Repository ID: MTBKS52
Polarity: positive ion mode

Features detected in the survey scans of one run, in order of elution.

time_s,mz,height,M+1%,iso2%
984,184.992,3.2e1,-,-
984,661.635,3.0e1,-,-
984,546.508,2.9e1,-,-
984,440.385,1.9e1,-,-
984,626.561,1.9e1,-,-
984,124.092,1.5e1,-,-
984,543.489,1.4e1,-,-
984,833.654,1.0e1,-,-
984,422.305,8.2e0,-,-
985,576.547,4.4e1,-,-
985,633.616,4.1e1,-,-
985,644.621,3.9e1,-,-
985,508.480,2.5e1,-,-
985,600.566,2.2e1,-,-
985,341.274,2.2e1,-,-
985,391.297,1.9e1,-,-
985,492.463,1.8e1,-,-
985,501.414,1.5e1,-,-
985,729.733,1.0e1,-,-
985,574.536,3.2e1,-,-
985,523.506,2.1e1,-,-
985,669.600,2.1e1,-,-
985,613.552,2.1e1,-,-
985,719.638,1.8e1,-,-
985,410.361,1.3e1,-,-
986,562.538,5.1e1,-,-
986,630.605,4.5e1,-,-
986,510.509,4.0e1,-,-
986,628.574,3.1e1,-,-
986,561.521,2.8e1,-,-
986,429.323,2.6e1,-,-
986,482.471,1.8e1,-,-
986,507.465,1.7e1,-,-
986,484.393,1.6e1,-,-
986,493.461,1.5e1,-,-
986,715.221,1.4e1,-,-
986,359.255,1.3e1,-,-
986,576.558,5.0e1,-,-
986,616.583,4.6e1,-,-
986,595.609,3.3e1,-,-
986,788.637,3.1e1,-,-
986,700.597,3.1e1,-,-
986,496.478,2.1e1,-,-
986,105.958,9.1e0,-,-
987,664.669,4.4e1,-,-
987,656.624,3.6e1,-,-
987,357.269,3.3e1,-,-
987,445.326,3.1e1,-,-
987,615.566,2.9e1,-,-
987,547.499,2.4e1,-,-
987,746.732,2.2e1,-,-
987,751.539,2.1e1,-,-
987,709.672,1.9e1,-,-
987,871.597,1.6e1,-,-
987,571.614,1.2e1,-,-
987,261.139,1.2e1,-,-
987,596.609,4.4e1,-,-
987,588.548,4.1e1,-,-
987,631.602,3.4e1,-,-
987,522.511,3.3e1,-,-
987,670.619,2.9e1,-,-
987,655.605,2.1e1,-,-
987,569.595,2.0e1,-,-
987,391.287,1.8e1,-,-
987,503.435,1.7e1,-,-
987,774.716,1.3e1,-,-
987,111.520,1.3e1,-,-
988,577.549,4.2e1,-,-
988,548.519,3.9e1,-,-
988,678.689,3.5e1,-,-
988,635.625,3.5e1,-,-
988,706.723,3.1e1,-,-
988,672.653,2.8e1,-,-
988,639.556,2.5e1,-,-
988,750.544,2.2e1,-,-
988,103.957,2.2e1,-,-
988,424.370,1.6e1,-,-
988,742.722,1.4e1,-,-
988,466.413,1.2e1,-,-
988,1199.795,1.1e1,-,-
988,182.196,4.1e1,-,-
988,744.591,3.0e1,-,-
988,691.695,2.9e1,-,-
988,415.315,1.9e1,-,-
988,339.346,1.7e1,-,-
988,787.690,1.1e1,-,-
989,624.649,4.3e1,-,-
989,563.529,4.2e1,-,-
989,588.555,4.0e1,-,-
989,603.563,4.0e1,-,-
989,683.635,2.1e1,-,-
989,596.623,4.8e1,-,-
989,628.580,3.4e1,-,-
989,575.533,3.2e1,-,-
989,572.515,2.6e1,-,-
989,539.538,2.5e1,-,-
989,509.484,1.7e1,-,-
989,511.495,1.6e1,-,-
990,554.570,4.4e1,-,-
990,690.674,4.2e1,-,-
990,652.677,4.2e1,-,-
990,658.623,3.8e1,-,-
990,553.548,3.2e1,-,-
990,569.583,3.1e1,-,-
990,708.666,2.4e1,-,-
990,558.508,2.1e1,-,-
990,718.727,1.8e1,-,-
990,507.474,1.5e1,-,-
990,618.605,5.2e1,-,-
990,622.636,4.7e1,-,-
990,705.533,3.6e1,-,-
990,678.679,3.4e1,-,-
990,584.617,1.7e1,-,-
990,518.475,1.6e1,-,-
991,644.612,4.8e1,-,-
991,581.578,4.4e1,-,-
991,602.561,4.3e1,-,-
991,676.676,3.8e1,-,-
991,520.490,2.8e1,-,-
991,487.360,2.3e1,-,-
991,559.502,2.2e1,-,-
991,503.421,1.9e1,-,-
991,562.543,4.6e1,-,-
991,406.334,4.1e1,-,-
991,659.603,3.4e1,-,-
991,677.663,3.1e1,-,-
991,709.650,3.1e1,-,-
991,371.288,2.1e1,-,-
991,527.540,1.6e1,-,-
992,624.636,4.9e1,-,-
992,631.590,3.2e1,-,-
992,629.580,2.6e1,-,-
992,544.482,2.0e1,-,-
992,688.507,2.0e1,-,-
992,355.281,1.5e1,-,-
992,529.438,1.2e1,-,-
992,149.026,1.2e1,-,-
992,146.986,5.0e1,-,-
992,605.585,5.0e1,-,-
992,574.532,3.7e1,-,-
992,724.690,3.0e1,-,-
992,587.528,2.6e1,-,-
992,736.704,2.2e1,-,-
992,748.712,2.1e1,-,-
992,514.538,1.7e1,-,-
992,708.524,1.7e1,-,-
992,394.354,1.1e1,-,-
993,630.599,4.6e1,-,-
993,217.113,2.8e1,-,-
993,508.489,2.5e1,-,-
993,689.571,2.2e1,-,-
993,527.526,1.6e1,-,-
993,752.691,1.5e1,-,-
993,552.556,4.9e1,-,-
993,609.611,4.6e1,-,-
993,612.542,4.0e1,-,-
993,678.693,3.9e1,-,-
993,645.619,3.6e1,-,-
993,551.530,3.5e1,-,-
993,673.633,3.1e1,-,-
993,764.545,1.9e1,-,-
993,533.483,1.7e1,-,-
994,536.517,4.0e1,-,-
994,589.545,3.4e1,-,-
994,631.600,3.0e1,-,-
994,657.587,2.9e1,-,-
994,690.689,2.8e1,-,-
994,612.200,2.6e1,-,-
994,597.630,2.2e1,-,-
994,699.622,2.2e1,-,-
994,555.584,1.8e1,-,-
994,532.498,1.7e1,-,-
994,625.657,1.7e1,-,-
994,136.024,1.7e1,-,-
994,659.628,3.4e1,-,-
994,692.680,3.2e1,-,-
994,669.588,2.6e1,-,-
994,722.688,2.6e1,-,-
994,512.529,2.3e1,-,-
994,498.510,1.7e1,-,-
994,541.442,1.1e1,-,-
994,749.731,1.0e1,-,-
995,632.619,5.0e1,-,-
995,619.597,4.8e1,-,-
995,646.621,4.5e1,-,-
995,534.500,2.8e1,-,-
995,586.521,2.6e1,-,-
995,745.665,2.3e1,-,-
995,571.492,2.2e1,-,-
995,597.615,2.2e1,-,-
995,415.307,1.6e1,-,-
995,766.751,9.1e0,-,-
995,396.350,9.1e0,-,-
995,593.586,5.0e1,-,-
995,649.647,4.1e1,-,-
995,560.521,3.4e1,-,-
995,715.634,2.1e1,-,-
995,243.884,1.1e1,-,-
996,601.546,3.2e1,-,-
996,443.340,2.7e1,-,-
